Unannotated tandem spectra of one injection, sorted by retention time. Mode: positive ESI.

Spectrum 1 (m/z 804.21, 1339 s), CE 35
(291.08, 120) (309.16, 242) (310.12, 272) (318.22, 114) (319.06, 150) (333.15, 999)
(334.19, 732) (442.26, 115) (471.92, 245) (496.21, 559) (497.21, 283) (626.20, 159)
(642.30, 135) (672.86, 391) (673.94, 214) (678.20, 253) (729.62, 791) (750.18, 107)
(760.15, 136) (780.80, 203) (785.23, 145) (786.67, 257)

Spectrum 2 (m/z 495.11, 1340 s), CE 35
(333.04, 999) (451.20, 52)

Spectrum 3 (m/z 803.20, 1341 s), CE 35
(273.19, 29) (290.47, 24) (291.11, 43) (309.16, 456) (316.93, 28) (318.08, 204)
(333.07, 999) (375.02, 38) (471.39, 71) (495.01, 160) (496.08, 70) (513.38, 26)
(599.30, 25) (619.10, 42) (623.12, 51) (641.14, 38) (672.83, 78) (729.17, 60)
(736.73, 23) (737.98, 31) (771.30, 23) (785.14, 82)

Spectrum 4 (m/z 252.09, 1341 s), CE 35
(206.13, 991) (233.95, 999)

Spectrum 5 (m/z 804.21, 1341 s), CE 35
(309.18, 544) (310.22, 140) (317.94, 265) (333.13, 999) (334.07, 628) (407.14, 131)
(477.13, 219) (481.26, 136) (496.13, 619) (497.32, 143) (628.17, 273) (659.34, 214)
(669.36, 134) (672.89, 638) (679.84, 175) (715.44, 343) (716.41, 135) (729.68, 410)
(730.43, 158) (786.28, 580) (791.27, 336) (795.39, 246)

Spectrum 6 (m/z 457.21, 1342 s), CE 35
(133.20, 349) (143.25, 38) (145.25, 48) (158.56, 27) (173.18, 999) (190.54, 50)
(191.21, 589) (209.19, 431) (231.12, 56) (232.07, 22) (299.05, 27) (369.08, 29)
(381.20, 37) (385.28, 31) (403.16, 29) (420.64, 29) (421.26, 76) (438.44, 37)
(439.13, 350)

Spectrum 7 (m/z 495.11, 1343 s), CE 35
(333.07, 999) (451.14, 83)

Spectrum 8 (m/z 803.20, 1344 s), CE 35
(291.31, 27) (309.12, 306) (317.10, 55) (318.07, 99) (333.18, 999) (375.16, 29)
(495.01, 229) (496.07, 115) (498.97, 26) (641.04, 38) (643.97, 23) (645.23, 53)
(729.57, 84) (736.88, 46) (766.15, 21) (771.06, 26) (779.94, 20) (785.46, 23)

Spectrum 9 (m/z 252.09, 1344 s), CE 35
(206.13, 999) (233.92, 923)

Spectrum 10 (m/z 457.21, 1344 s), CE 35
(133.19, 268) (143.29, 45) (144.94, 34) (147.39, 21) (173.32, 999) (191.20, 646)
(209.11, 409) (231.13, 53) (249.05, 35) (369.22, 46) (376.78, 29) (381.05, 40)
(421.01, 88) (439.10, 420)

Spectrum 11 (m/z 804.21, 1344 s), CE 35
(255.61, 101) (309.29, 278) (310.18, 330) (318.27, 118) (319.16, 170) (333.12, 999)
(334.03, 621) (374.96, 136) (495.03, 160) (496.17, 608) (497.29, 285) (612.57, 90)
(641.63, 152) (672.41, 116) (682.92, 118) (715.54, 180) (729.35, 359) (747.24, 93)
(781.80, 94) (786.24, 423) (789.58, 384) (791.59, 343)

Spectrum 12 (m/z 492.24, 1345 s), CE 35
(173.21, 66) (191.10, 111) (209.32, 114) (333.50, 21) (403.92, 31) (438.95, 23)
(440.88, 67) (454.64, 39) (455.88, 72) (456.78, 999) (474.11, 48) (483.13, 25)

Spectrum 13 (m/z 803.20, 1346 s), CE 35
(289.10, 30) (291.15, 98) (309.19, 310) (317.66, 74) (318.36, 52) (331.24, 30)
(333.13, 999) (383.09, 53) (420.86, 33) (495.09, 230) (496.28, 156) (558.99, 54)
(583.29, 40) (657.34, 36) (658.75, 31) (680.27, 35) (729.41, 61) (736.74, 165)
(779.69, 42) (780.86, 56) (785.02, 61) (788.13, 46)

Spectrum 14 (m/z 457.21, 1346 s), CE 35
(131.20, 27) (133.35, 219) (143.32, 55) (145.24, 43) (158.28, 33) (163.12, 64)
(173.22, 999) (191.20, 544) (209.18, 410) (231.11, 59) (249.12, 36) (299.16, 37)
(360.05, 22) (375.24, 21) (381.06, 53) (399.14, 38) (421.08, 78) (438.58, 48)
(439.22, 442) (446.36, 28) (447.90, 26)

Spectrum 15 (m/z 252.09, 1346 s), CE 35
(206.10, 987) (233.94, 999)

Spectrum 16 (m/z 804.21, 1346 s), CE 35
(309.02, 349) (333.06, 560) (334.13, 999) (344.07, 154) (496.06, 334) (497.19, 177)
(536.42, 83) (571.53, 106) (625.38, 81) (642.07, 174) (672.97, 274) (690.86, 199)
(714.56, 200) (723.25, 116) (729.64, 425) (750.52, 82) (754.36, 98) (774.15, 141)
(780.97, 206) (785.41, 243) (786.45, 308) (789.22, 144)

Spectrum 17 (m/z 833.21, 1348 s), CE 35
(317.39, 97) (318.06, 151) (331.21, 74) (333.18, 999) (339.04, 547) (375.06, 352)
(450.14, 95) (501.13, 62) (503.75, 91) (509.21, 94) (528.95, 98) (536.03, 67)
(536.94, 72) (632.23, 73) (671.13, 94) (745.46, 103) (758.27, 77) (761.57, 67)
(796.54, 156) (811.12, 98) (814.88, 251) (815.52, 262)

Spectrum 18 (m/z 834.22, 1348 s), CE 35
(278.37, 119) (333.14, 561) (334.22, 237) (339.01, 266) (340.16, 107) (399.37, 134)
(408.29, 165) (514.62, 148) (672.22, 240) (680.96, 264) (682.39, 285) (695.98, 387)
(704.69, 106) (752.45, 720) (790.24, 163) (793.16, 174) (793.81, 343) (802.26, 999)
(811.90, 210) (815.67, 117) (816.50, 651) (825.23, 163)

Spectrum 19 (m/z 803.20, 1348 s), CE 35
(309.04, 178) (317.14, 175) (318.06, 188) (333.03, 999) (347.10, 79) (424.59, 69)
(427.44, 77) (440.30, 94) (496.15, 463) (576.09, 178) (627.69, 147) (641.07, 79)
(650.14, 111) (658.90, 79) (672.80, 123) (683.80, 221) (689.44, 85) (709.36, 91)
(729.60, 314) (737.06, 288) (743.94, 206) (768.63, 85)

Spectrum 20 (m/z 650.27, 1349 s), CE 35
(308.21, 64) (390.80, 77) (406.73, 131) (424.73, 630) (436.79, 86) (438.93, 79)
(442.44, 82) (474.08, 62) (505.76, 63) (528.16, 77) (535.14, 96) (536.97, 108)
(548.68, 999) (549.44, 167) (552.66, 102) (559.50, 220) (560.33, 72) (600.93, 114)
(614.62, 77) (627.70, 116) (632.15, 631) (634.52, 92)

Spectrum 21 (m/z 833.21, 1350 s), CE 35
(333.03, 999) (339.17, 740) (471.77, 317) (477.22, 619) (495.15, 854) (570.00, 163)
(585.46, 139) (621.16, 135) (628.03, 360) (659.30, 210) (664.04, 563) (671.12, 184)
(692.35, 139) (698.59, 167) (751.04, 291) (788.16, 237) (788.94, 178) (801.06, 413)
(804.66, 431) (810.46, 148) (814.86, 100) (815.97, 156)

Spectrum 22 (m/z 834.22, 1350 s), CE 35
(319.00, 475) (333.19, 999) (334.17, 569) (339.01, 681) (340.21, 928) (415.10, 325)
(482.19, 255) (495.05, 341) (496.45, 242) (501.77, 221) (573.20, 281) (658.17, 181)
(680.23, 246) (701.90, 360) (729.90, 178) (738.42, 221) (752.27, 634) (793.61, 524)
(802.50, 537) (810.34, 380) (816.00, 294) (816.96, 181)

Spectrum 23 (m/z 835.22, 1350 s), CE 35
(239.79, 100) (333.23, 297) (334.24, 114) (496.00, 261) (556.28, 172) (650.24, 164)
(676.56, 259) (680.32, 148) (686.76, 120) (696.07, 292) (696.69, 165) (743.86, 165)
(746.99, 202) (752.85, 999) (753.53, 308) (760.31, 248) (773.54, 350) (785.63, 101)
(789.56, 211) (802.73, 660) (803.41, 475) (819.40, 257)

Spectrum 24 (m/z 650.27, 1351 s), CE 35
(332.98, 173) (407.07, 125) (420.84, 60) (424.30, 379) (424.97, 565) (437.49, 156)
(438.61, 66) (460.02, 76) (484.66, 87) (493.20, 72) (494.63, 165) (496.35, 114)
(516.24, 69) (548.45, 999) (549.09, 78) (568.79, 242) (571.01, 80) (583.31, 170)
(586.20, 77) (614.56, 139) (632.24, 449) (635.16, 119)

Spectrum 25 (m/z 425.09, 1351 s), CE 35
(177.35, 67) (207.16, 49) (212.84, 50) (231.14, 120) (242.68, 77) (302.98, 72)
(339.25, 989) (345.70, 41) (346.92, 42) (351.64, 49) (355.28, 49) (386.28, 52)
(387.47, 48) (388.98, 309) (400.45, 63) (404.21, 53) (406.35, 605) (407.08, 999)
(408.12, 318) (414.29, 56) (415.50, 96) (416.12, 86)

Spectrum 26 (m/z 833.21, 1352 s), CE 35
(311.21, 85) (317.28, 88) (318.33, 92) (321.14, 138) (333.07, 999) (335.01, 127)
(339.22, 818) (463.30, 130) (495.07, 482) (531.40, 113) (653.40, 116) (657.28, 80)
(671.26, 211) (696.43, 350) (748.65, 341) (780.27, 120) (797.22, 125) (801.17, 217)
(809.27, 431) (809.92, 109) (814.22, 323) (815.17, 135)

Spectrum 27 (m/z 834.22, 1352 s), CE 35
(317.96, 260) (333.12, 846) (334.16, 999) (339.03, 413) (340.02, 229) (477.23, 164)
(478.17, 176) (495.11, 333) (495.98, 249) (501.16, 205) (601.17, 134) (653.87, 149)
(680.46, 376) (695.84, 276) (711.87, 137) (727.10, 140) (752.37, 252) (793.98, 234)
(802.42, 335) (808.50, 199) (816.17, 139) (816.88, 220)

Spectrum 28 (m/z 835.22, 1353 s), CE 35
(252.16, 85) (307.73, 82) (333.99, 80) (387.17, 162) (455.71, 99) (541.34, 95)
(549.12, 142) (607.00, 130) (627.54, 110) (681.05, 98) (682.34, 244) (696.31, 380)
(717.86, 80) (738.41, 130) (743.05, 157) (752.91, 999) (760.83, 232) (794.17, 155)
(802.75, 627) (803.45, 587) (808.61, 82) (817.36, 74)

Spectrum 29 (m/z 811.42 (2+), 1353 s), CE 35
(308.18, 36) (666.24, 110) (666.94, 33) (671.52, 20) (680.22, 485) (680.94, 122)
(722.78, 130) (723.42, 41) (728.05, 50) (736.89, 999) (738.04, 33) (788.26, 108)
(788.91, 45) (793.86, 86) (995.42, 38) (1065.65, 32) (1066.45, 41) (1164.66, 84)
(1165.59, 162) (1166.58, 45) (1222.57, 75)

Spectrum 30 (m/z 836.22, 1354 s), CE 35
(331.51, 241) (334.01, 694) (340.12, 508) (341.46, 483) (349.25, 266) (403.26, 264)
(458.04, 844) (559.28, 910) (562.28, 411) (620.49, 410) (652.84, 234) (659.83, 336)
(669.17, 478) (674.13, 506) (680.48, 241) (739.40, 374) (750.32, 293) (769.77, 999)
(784.91, 776) (794.58, 250) (795.71, 587) (804.32, 618)

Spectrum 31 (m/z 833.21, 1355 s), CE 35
(273.10, 35) (318.18, 203) (332.25, 67) (333.13, 999) (339.05, 754) (375.05, 101)
(451.10, 42) (477.12, 149) (495.01, 238) (500.71, 85) (524.28, 33) (556.06, 71)
(657.15, 51) (666.07, 58) (670.93, 122) (702.15, 84) (709.76, 75) (712.38, 76)
(749.31, 57) (792.40, 59) (801.01, 67) (814.75, 83)

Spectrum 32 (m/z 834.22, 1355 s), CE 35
(333.12, 724) (334.18, 552) (339.17, 549) (340.17, 178) (375.37, 274) (495.26, 347)
(496.40, 229) (509.44, 272) (678.16, 361) (681.82, 260) (692.76, 206) (695.88, 431)
(731.82, 218) (734.54, 423) (738.15, 271) (752.43, 305) (764.80, 392) (793.76, 999)
(802.51, 520) (813.85, 222) (816.15, 800) (819.88, 295)

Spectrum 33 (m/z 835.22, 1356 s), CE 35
(325.24, 144) (333.28, 219) (335.08, 161) (455.13, 300) (586.94, 139) (655.32, 152)
(673.41, 205) (682.48, 241) (696.09, 497) (715.02, 343) (731.72, 215) (738.93, 249)
(745.07, 257) (752.69, 811) (753.78, 152) (785.36, 276) (794.08, 999) (802.52, 905)
(803.45, 691) (807.52, 379) (816.93, 655) (817.78, 214)

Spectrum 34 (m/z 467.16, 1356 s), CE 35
(137.20, 257) (163.95, 160) (189.15, 408) (207.24, 307) (225.10, 432) (261.16, 199)
(269.15, 204) (277.89, 154) (283.99, 183) (285.46, 166) (287.32, 585) (305.07, 999)
(334.32, 178) (370.96, 432) (384.73, 160) (387.12, 857) (423.57, 314) (425.01, 436)
(438.86, 460) (448.65, 309) (449.32, 993) (458.17, 344)

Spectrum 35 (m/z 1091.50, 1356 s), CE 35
(453.42, 60) (478.95, 79) (635.41, 229) (685.38, 128) (691.07, 136) (735.17, 175)
(808.49, 171) (847.39, 346) (897.45, 62) (923.63, 136) (987.50, 511) (1039.23, 999)
(1073.26, 220) (1074.57, 80)

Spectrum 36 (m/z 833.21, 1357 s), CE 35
(317.25, 146) (333.17, 999) (339.12, 492) (354.99, 81) (374.61, 114) (396.50, 95)
(464.92, 182) (495.03, 583) (524.04, 125) (537.46, 148) (613.56, 83) (638.60, 149)
(671.19, 85) (703.29, 252) (710.27, 192) (712.38, 225) (753.15, 103) (758.75, 217)
(804.49, 150) (808.16, 134) (811.03, 221) (817.83, 857)

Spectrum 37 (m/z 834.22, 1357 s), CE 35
(317.34, 108) (333.17, 103) (375.21, 243) (378.93, 83) (389.16, 122) (455.06, 97)
(485.19, 86) (496.04, 334) (505.08, 242) (585.84, 98) (658.43, 219) (695.97, 574)
(711.18, 302) (711.81, 150) (713.53, 83) (752.44, 999) (793.49, 477) (802.36, 154)
(804.39, 724) (806.05, 142) (811.64, 353) (816.86, 413)

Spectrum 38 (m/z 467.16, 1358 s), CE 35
(219.23, 106) (239.39, 130) (244.04, 239) (287.08, 266) (305.09, 999) (343.39, 120)
(350.14, 137) (351.63, 292) (357.58, 124) (366.34, 101) (369.09, 203) (381.19, 127)
(387.02, 396) (407.27, 198) (423.17, 657) (430.39, 316) (431.36, 127) (439.26, 152)
(449.15, 584) (452.31, 295) (457.66, 179) (458.27, 122)

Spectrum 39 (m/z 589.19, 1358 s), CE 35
(175.28, 29) (229.19, 74) (279.23, 54) (291.09, 40) (311.15, 423) (321.29, 37)
(323.09, 511) (325.22, 68) (335.10, 72) (340.93, 37) (347.17, 83) (353.14, 47)
(365.15, 57) (377.14, 50) (401.19, 117) (419.10, 106) (434.91, 54) (505.13, 103)
(523.12, 283) (541.14, 284) (559.02, 999) (571.14, 59)

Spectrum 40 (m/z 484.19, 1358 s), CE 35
(207.10, 745) (225.22, 229) (241.85, 739) (289.12, 442) (290.19, 442) (307.28, 181)
(307.96, 243) (310.15, 331) (403.84, 346) (411.90, 266) (421.11, 287) (430.01, 161)
(440.58, 165) (460.37, 391) (461.64, 476) (466.15, 998) (467.23, 272) (468.18, 999)
(469.42, 255) (475.01, 754) (477.71, 228) (484.04, 192)

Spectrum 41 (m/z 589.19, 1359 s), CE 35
(229.19, 53) (241.14, 26) (251.24, 29) (279.22, 49) (291.24, 59) (311.21, 361)
(321.10, 29) (323.15, 425) (325.28, 64) (335.13, 95) (341.17, 33) (347.22, 55)
(353.09, 29) (365.04, 44) (377.19, 44) (401.19, 116) (417.06, 33) (419.26, 77)
(505.20, 112) (523.02, 212) (541.08, 255) (559.03, 999)

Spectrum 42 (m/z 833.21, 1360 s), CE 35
(318.11, 365) (333.04, 226) (339.35, 392) (425.29, 299) (476.98, 403) (494.82, 389)
(505.27, 271) (608.86, 314) (652.22, 246) (657.40, 235) (677.50, 220) (682.68, 249)
(712.29, 999) (725.60, 300) (742.97, 259) (744.84, 942) (751.44, 206) (758.96, 217)
(788.78, 224) (801.30, 297) (815.11, 260) (820.34, 609)

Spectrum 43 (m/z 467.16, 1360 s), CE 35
(151.38, 108) (159.42, 124) (170.34, 150) (207.21, 115) (225.18, 108) (305.10, 493)
(309.06, 99) (326.95, 77) (333.31, 151) (355.31, 130) (379.02, 175) (387.11, 290)
(403.61, 107) (411.49, 168) (418.22, 132) (421.40, 177) (423.12, 145) (425.16, 366)
(436.31, 126) (444.26, 185) (449.26, 999) (458.47, 138)

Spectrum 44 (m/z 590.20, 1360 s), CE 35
(229.12, 57) (292.24, 46) (311.07, 240) (312.16, 342) (323.04, 261) (324.22, 332)
(326.17, 45) (336.19, 50) (342.08, 49) (353.62, 43) (377.57, 49) (402.19, 100)
(418.12, 64) (420.07, 82) (506.19, 95) (523.28, 69) (524.13, 214) (540.95, 52)
(542.14, 316) (559.11, 313) (560.12, 999) (572.06, 57)

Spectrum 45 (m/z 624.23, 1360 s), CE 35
(311.09, 167) (323.12, 115) (325.26, 52) (340.93, 26) (401.11, 35) (411.28, 20)
(487.12, 27) (505.10, 35) (522.89, 139) (523.50, 24) (541.03, 186) (559.00, 810)
(588.17, 188) (588.94, 999)

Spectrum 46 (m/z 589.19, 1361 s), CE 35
(229.15, 40) (251.28, 36) (279.14, 40) (291.16, 49) (311.20, 466) (323.19, 487)
(325.22, 48) (335.09, 118) (341.05, 70) (347.15, 62) (353.16, 55) (365.04, 46)
(377.17, 56) (401.11, 138) (417.12, 49) (419.16, 62) (505.10, 120) (522.56, 48)
(523.19, 200) (541.02, 279) (559.05, 999) (571.07, 44)

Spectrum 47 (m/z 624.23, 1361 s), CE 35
(311.21, 165) (323.06, 153) (325.24, 23) (335.27, 35) (340.63, 21) (377.12, 30)
(401.28, 64) (419.21, 21) (434.98, 27) (505.08, 31) (523.05, 198) (541.11, 264)
(559.07, 901) (588.13, 186) (588.89, 999)

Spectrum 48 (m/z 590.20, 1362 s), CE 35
(292.24, 61) (311.13, 157) (312.20, 248) (323.04, 276) (324.08, 362) (335.17, 65)
(336.16, 79) (348.30, 68) (353.96, 45) (366.07, 60) (401.10, 57) (402.20, 158)
(418.13, 42) (420.18, 70) (506.09, 95) (523.10, 109) (524.13, 233) (541.08, 81)
(542.07, 263) (559.16, 368) (560.06, 999) (572.11, 61)

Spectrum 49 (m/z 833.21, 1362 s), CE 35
(339.15, 182) (344.44, 277) (374.34, 330) (498.27, 339) (503.33, 171) (575.12, 171)
(634.22, 145) (657.38, 185) (671.29, 142) (682.76, 170) (723.57, 334) (740.90, 791)
(744.97, 174) (759.80, 534) (783.59, 368) (792.93, 304) (795.38, 335) (800.84, 999)
(808.11, 252) (810.40, 296) (818.25, 541) (820.09, 640)

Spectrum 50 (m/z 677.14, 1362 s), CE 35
(286.14, 117) (301.14, 78) (372.14, 48) (393.29, 47) (501.26, 102) (505.18, 232)
(520.41, 57) (522.11, 168) (560.69, 77) (570.00, 54) (589.26, 73) (601.42, 48)
(602.13, 81) (633.49, 105) (641.15, 107) (643.47, 110) (645.18, 387) (647.74, 93)
(652.54, 178) (658.63, 179) (659.25, 999) (659.86, 119)

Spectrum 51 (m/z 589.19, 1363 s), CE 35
(175.24, 33) (241.19, 32) (251.21, 48) (291.22, 52) (311.13, 398) (315.28, 46)
(323.12, 485) (325.25, 56) (333.09, 38) (335.19, 123) (347.22, 69) (353.18, 60)
(365.16, 59) (377.21, 76) (401.11, 133) (417.16, 53) (419.18, 69) (435.10, 56)
(505.12, 122) (523.05, 274) (541.04, 321) (559.00, 999)

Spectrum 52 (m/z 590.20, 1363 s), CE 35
(291.16, 45) (292.17, 56) (311.19, 243) (312.21, 266) (323.09, 255) (324.17, 385)
(326.20, 45) (335.11, 54) (336.17, 80) (342.02, 44) (348.26, 77) (378.22, 117)
(402.22, 95) (419.99, 92) (506.13, 133) (523.10, 81) (524.15, 272) (541.07, 125)
(542.20, 283) (559.05, 313) (560.10, 999) (572.08, 73)

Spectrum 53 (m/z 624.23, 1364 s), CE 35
(311.17, 181) (323.21, 153) (325.27, 28) (335.17, 20) (341.03, 41) (353.09, 21)
(401.19, 33) (419.15, 21) (505.15, 46) (523.01, 185) (541.12, 204) (558.98, 891)
(588.28, 264) (588.89, 999)

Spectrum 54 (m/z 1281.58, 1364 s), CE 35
(429.28, 54) (1061.44, 82) (1240.21, 999) (1263.52, 50)

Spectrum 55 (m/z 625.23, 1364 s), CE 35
(280.07, 21) (311.13, 72) (312.15, 136) (323.29, 40) (324.33, 68) (325.22, 22)
(341.64, 36) (381.34, 37) (395.22, 23) (402.17, 32) (413.32, 155) (415.28, 25)
(505.94, 50) (524.04, 223) (541.42, 27) (542.15, 202) (559.51, 193) (560.18, 672)
(589.21, 131) (589.97, 999) (607.24, 315)

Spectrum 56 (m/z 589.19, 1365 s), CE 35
(175.24, 35) (229.20, 54) (251.19, 42) (291.18, 63) (311.18, 359) (323.26, 496)
(325.26, 45) (333.30, 39) (335.14, 79) (341.30, 31) (347.16, 93) (353.26, 60)
(365.13, 58) (377.24, 72) (401.24, 159) (417.02, 50) (419.17, 84) (505.14, 168)
(522.99, 248) (541.06, 267) (559.08, 999) (571.14, 47)

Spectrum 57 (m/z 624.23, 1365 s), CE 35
(311.16, 211) (323.18, 149) (325.23, 33) (335.06, 26) (340.93, 51) (353.24, 26)
(377.04, 25) (401.08, 41) (505.07, 50) (523.05, 218) (540.57, 27) (541.20, 204)
(559.00, 918) (571.13, 23) (588.32, 351) (588.95, 999)

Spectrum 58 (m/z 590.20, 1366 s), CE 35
(291.16, 33) (292.21, 31) (311.11, 219) (312.24, 298) (323.14, 218) (324.13, 341)
(326.29, 33) (334.15, 43) (335.13, 31) (336.17, 75) (348.18, 67) (366.12, 41)
(378.05, 34) (402.18, 82) (506.02, 92) (523.15, 59) (524.13, 224) (541.10, 54)
(542.15, 232) (558.99, 215) (560.08, 999) (572.21, 72)

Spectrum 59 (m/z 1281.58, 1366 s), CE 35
(803.33, 129) (879.13, 293) (957.30, 999) (1101.51, 220) (1263.55, 277)

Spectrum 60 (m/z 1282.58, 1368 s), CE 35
(760.48, 666) (930.36, 700) (1194.46, 999) (1250.53, 651)

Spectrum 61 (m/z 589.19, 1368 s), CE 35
(175.25, 32) (229.22, 41) (251.23, 33) (291.19, 105) (311.12, 368) (323.20, 525)
(325.17, 55) (335.23, 99) (341.24, 41) (347.10, 87) (365.07, 55) (373.15, 33)
(377.08, 38) (401.14, 102) (417.09, 45) (419.14, 65) (434.96, 33) (505.08, 116)
(523.09, 219) (541.15, 304) (559.15, 999) (571.38, 37)

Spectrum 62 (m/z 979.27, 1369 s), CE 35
(347.37, 999) (415.12, 706) (479.02, 174) (633.05, 183) (638.06, 338) (714.31, 196)
(799.38, 552) (803.36, 289) (811.98, 93) (887.36, 308) (913.69, 363) (931.87, 744)
(967.49, 277)

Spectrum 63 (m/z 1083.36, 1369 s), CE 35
(309.90, 208) (335.16, 389) (548.67, 289) (565.12, 100) (669.10, 999) (735.96, 563)
(749.30, 850) (839.89, 693) (965.47, 100) (979.25, 310)

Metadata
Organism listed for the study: Spinacia oleracea
MS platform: LTQ-FT (Thermo Fisher Scientific)
Sample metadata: organism: Spinacia oleracea; tissue: leaf; cultivar: Wasesaradaakari
Title: Comparison of leaf metabolites among spinach varieties
